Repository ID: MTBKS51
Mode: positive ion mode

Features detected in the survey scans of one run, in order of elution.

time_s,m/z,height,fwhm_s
935,904.703,4.4e1,18
935,575.395,4.3e1,4
935,580.564,1.5e2,14
935,507.457,1.4e2,4
935,525.504,1.2e2,10
935,571.473,1.2e2,18
935,467.422,1.0e2,4
935,605.553,9.1e1,4
935,596.601,8.4e1,13
935,541.434,8.1e1,6
935,425.359,7.8e1,3
935,450.396,6.8e1,3
935,616.460,6.7e1,5
935,511.386,6.3e1,4
935,514.415,6.0e1,5
935,499.501,5.3e1,2
935,354.285,4.7e1,6
935,402.286,4.2e1,5
935,661.635,3.7e1,7
936,143.960,1.2e2,29
936,487.381,1.2e2,11
936,544.470,1.2e2,31
936,622.607,1.1e2,6
936,632.599,1.0e2,12
936,603.547,8.2e1,9
936,662.640,7.3e1,4
936,663.461,5.6e1,9
936,513.510,5.5e1,13
936,458.461,4.1e1,5
936,413.372,3.9e1,4
936,688.670,3.8e1,5
936,760.562,3.8e1,3
936,543.448,1.2e2,9
936,452.393,1.1e2,7
936,599.511,1.0e2,11
936,448.371,7.4e1,9
936,397.337,6.4e1,4
936,377.287,4.6e1,6
936,398.354,4.1e1,5
936,774.573,3.3e1,4
